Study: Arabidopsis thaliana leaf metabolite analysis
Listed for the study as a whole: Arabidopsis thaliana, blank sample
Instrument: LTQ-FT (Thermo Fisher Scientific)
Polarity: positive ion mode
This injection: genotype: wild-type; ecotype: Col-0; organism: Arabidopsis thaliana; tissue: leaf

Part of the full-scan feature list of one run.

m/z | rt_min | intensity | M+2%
378.039 | 53.21 | 1.0e4 | -
877.529 | 53.23 | 1.5e4 | -
236.184 | 53.30 | 3.8e4 | -
1105.667 | 53.30 | 1.6e4 | -
1124.776 | 53.30 | 9.0e3 | -
376.041 | 53.32 | 1.3e4 | -
607.265 | 53.35 | 3.8e4 | -
1125.631 | 53.35 | 3.1e4 | -
825.475 | 53.35 | 2.0e4 | -
1122.642 | 53.38 | 1.9e4 | -
1123.801 | 53.40 | 9.0e3 | -
311.995 | 53.41 | 3.2e4 | -
811.417 | 53.41 | 2.2e4 | -
607.292 | 53.46 | 2.4e4 | -
1127.689 | 53.46 | 1.4e4 | -
889.528 | 53.49 | 1.8e4 | -
1123.874 | 53.50 | 7.6e3 | -
1082.615 | 53.55 | 1.3e4 | -
1141.659 | 53.58 | 1.2e4 | -
311.001 | 53.62 | 2.3e4 | -
236.184 | 53.65 | 3.5e4 | -
309.004 | 53.67 | 1.7e4 | -
379.038 | 53.67 | 1.4e4 | -
271.190 | 53.67 | 6.5e3 | -
953.433 | 53.73 | 2.0e4 | -
933.555 | 53.78 | 2.8e4 | -
1110.669 | 53.82 | 1.4e4 | -
934.559 | 53.85 | 2.4e4 | -
891.508 | 53.85 | 2.1e4 | -
309.992 | 53.85 | 1.2e4 | -
811.417 | 53.87 | 2.5e4 | -
1109.664 | 53.87 | 1.6e4 | -
917.521 | 53.93 | 2.1e4 | -
236.184 | 53.96 | 3.4e4 | -
235.178 | 53.99 | 2.4e4 | -
271.188 | 54.03 | 2.1e4 | -
376.041 | 54.03 | 1.6e4 | -
1124.783 | 54.03 | 1.3e4 | -
1122.647 | 54.05 | 1.7e4 | -
307.996 | 54.06 | 1.0e4 | -
311.995 | 54.08 | 4.0e4 | -
1081.611 | 54.08 | 2.3e4 | -
610.293 | 54.15 | 1.3e4 | -
1254.531 | 54.18 | 1.4e4 | -
814.517 | 54.18 | 1.3e4 | -
379.038 | 54.20 | 1.1e4 | -
271.188 | 54.21 | 1.7e4 | -
813.476 | 54.23 | 1.6e4 | -
1122.641 | 54.23 | 1.4e4 | -
236.184 | 54.24 | 3.4e4 | -
1234.014 | 54.26 | 8.8e3 | -
1081.610 | 54.28 | 2.7e4 | -
1141.657 | 54.29 | 1.3e4 | -
1123.776 | 54.29 | 8.4e3 | -
953.427 | 54.32 | 1.5e4 | -
889.528 | 54.34 | 1.7e4 | -
377.042 | 54.35 | 1.9e4 | -
677.459 | 54.35 | 8.4e3 | -
814.515 | 54.38 | 1.6e4 | -
1118.719 | 54.38 | 7.1e3 | -
1127.691 | 54.46 | 2.6e4 | -
235.182 | 54.52 | 3.8e4 | -
1122.641 | 54.52 | 1.3e4 | -
917.524 | 54.53 | 3.1e4 | -
1123.577 | 54.53 | 1.0e4 | -
311.995 | 54.55 | 3.4e4 | -
1102.700 | 54.55 | 2.1e4 | -
609.264 | 54.56 | 1.2e4 | -
635.374 | 54.56 | 7.4e3 | -
813.512 | 54.58 | 2.7e4 | -
378.039 | 54.61 | 7.5e3 | -
1110.666 | 54.63 | 1.2e4 | -
813.476 | 54.66 | 1.5e4 | -
1124.781 | 54.66 | 8.2e3 | -
1123.542 | 54.70 | 1.5e4 | -
1082.613 | 54.70 | 1.2e4 | -
919.540 | 54.76 | 8.6e3 | -
629.273 | 54.78 | 1.5e4 | -
1105.664 | 54.79 | 1.5e4 | -
1239.536 | 54.79 | 1.1e4 | -
271.190 | 54.79 | 9.1e3 | -
889.529 | 54.81 | 2.1e4 | -
236.185 | 54.82 | 2.5e4 | -
1106.669 | 54.88 | 1.2e4 | -
1141.658 | 54.91 | 1.7e4 | -
1123.777 | 54.91 | 9.3e3 | -
235.182 | 54.93 | 3.8e4 | -
507.366 | 54.93 | 2.0e4 | -
1110.667 | 54.93 | 1.4e4 | -
1065.637 | 54.93 | 1.3e4 | -
1122.643 | 54.95 | 1.6e4 | -
677.461 | 54.96 | 9.0e3 | -
271.188 | 54.98 | 3.6e4 | -
1102.701 | 55.05 | 1.7e4 | -
310.000 | 55.05 | 3.0e3 | -
512.273 | 55.06 | 2.3e4 | -
354.319 | 55.08 | 5.1e3 | -
421.922 | 55.19 | 2.9e4 | -
848.371 | 55.21 | 8.3e3 | -
405.948 | 55.22 | 1.7e4 | -
383.966 | 55.22 | 1.1e4 | -
840.386 | 55.25 | 6.1e3 | -
810.415 | 55.27 | 1.6e4 | -
607.266 | 55.29 | 2.6e4 | -
829.394 | 55.29 | 9.7e3 | -
647.240 | 55.36 | 1.2e3 | -
346.010 | 55.36 | 1.1e3 | -
643.590 | 55.40 | 3.2e3 | -
354.320 | 55.40 | 8.4e2 | -
271.189 | 55.40 | 4.5e2 | -
1102.703 | 55.45 | 3.5e3 | -
937.866 | 55.47 | 8.1e2 | -
310.001 | 55.47 | 6.2e2 | -
829.393 | 55.53 | 2.9e4 | -
840.385 | 55.53 | 1.5e4 | -
821.407 | 55.53 | 1.3e4 | -
834.407 | 55.53 | 1.0e4 | -
818.413 | 55.56 | 2.4e4 | -
848.371 | 55.56 | 1.7e4 | -
308.000 | 55.58 | 2.1e4 | -
1001.891 | 55.63 | 1.5e4 | -
609.264 | 55.66 | 2.3e4 | -
265.954 | 55.66 | 1.9e4 | -
1101.644 | 55.66 | 8.9e3 | -
235.181 | 55.67 | 8.5e3 | -
309.004 | 55.69 | 1.1e4 | -
1123.621 | 55.69 | 5.6e3 | -
1002.394 | 55.72 | 8.7e3 | -
625.276 | 55.75 | 7.0e3 | -
267.951 | 55.77 | 2.0e4 | -
819.416 | 55.87 | 7.9e3 | -
1101.640 | 55.87 | 4.7e3 | -
265.955 | 55.89 | 1.5e4 | -
848.371 | 55.92 | 1.3e4 | -
625.276 | 55.92 | 1.1e4 | -
553.930 | 56.03 | 5.8e3 | -
953.428 | 56.09 | 1.3e4 | -
269.948 | 56.17 | 7.8e3 | -
809.410 | 56.17 | 3.3e3 | -
648.241 | 56.20 | 7.9e3 | -
267.952 | 56.20 | 4.7e3 | -
609.245 | 56.22 | 3.9e3 | -
609.326 | 56.22 | 2.1e3 | -
222.948 | 56.23 | 5.5e3 | -
810.467 | 56.25 | 4.9e3 | -
267.951 | 56.26 | 2.1e4 | -
265.954 | 56.26 | 2.0e4 | -
235.181 | 56.26 | 6.6e3 | -
609.336 | 56.26 | 3.3e3 | -
810.338 | 56.26 | 2.7e3 | -
224.945 | 56.28 | 5.0e3 | -
612.290 | 56.28 | 5.0e3 | -
647.237 | 56.30 | 1.8e4 | -
811.389 | 56.30 | 8.2e3 | -
265.955 | 56.30 | 8.2e3 | -
553.596 | 56.31 | 3.8e4 | -
311.995 | 56.31 | 2.4e4 | -
810.889 | 56.31 | 2.1e4 | -
610.269 | 56.31 | 1.6e4 | -
553.931 | 56.31 | 1.4e4 | -
830.396 | 56.31 | 1.3e4 | -
625.276 | 56.31 | 1.2e4 | -
609.312 | 56.31 | 5.6e3 | -
307.996 | 56.33 | 4.7e3 | -
609.206 | 56.33 | 4.5e3 | -
810.968 | 56.35 | 5.8e3 | -
1101.646 | 56.36 | 5.3e3 | -
1125.684 | 56.41 | 6.7e3 | -
609.324 | 56.41 | 3.2e3 | -
609.315 | 56.45 | 4.1e3 | -
222.948 | 56.45 | 4.0e3 | -
609.251 | 56.49 | 5.3e3 | -
282.003 | 56.49 | 4.3e3 | -
309.004 | 56.50 | 1.1e4 | -
308.003 | 56.50 | 1.1e4 | -
626.344 | 56.50 | 6.4e3 | -
812.423 | 56.52 | 1.4e4 | -
810.467 | 56.53 | 4.1e3 | -
680.349 | 56.55 | 6.3e3 | -
609.230 | 56.60 | 5.2e3 | -
307.996 | 56.61 | 5.8e3 | -
1139.598 | 56.62 | 6.2e3 | -
829.891 | 56.67 | 2.2e4 | -
269.948 | 56.70 | 7.0e3 | -
1142.658 | 56.70 | 4.8e3 | -
1125.685 | 56.72 | 1.2e4 | -
1102.647 | 56.72 | 9.9e3 | -
311.001 | 56.74 | 1.0e4 | -
810.969 | 56.78 | 6.0e3 | -
609.250 | 56.78 | 5.4e3 | -
810.360 | 56.78 | 4.9e3 | -
1256.514 | 56.84 | 7.2e3 | -
265.954 | 56.86 | 2.0e4 | -
607.265 | 56.87 | 4.2e4 | 79
553.261 | 56.87 | 3.8e4 | -
311.995 | 56.87 | 2.4e4 | -
819.419 | 56.87 | 7.0e3 | -
309.993 | 56.90 | 6.1e3 | -
609.211 | 56.90 | 4.2e3 | -
1139.597 | 56.92 | 6.5e3 | -
609.331 | 56.92 | 6.2e3 | -
609.323 | 56.92 | 5.0e3 | -
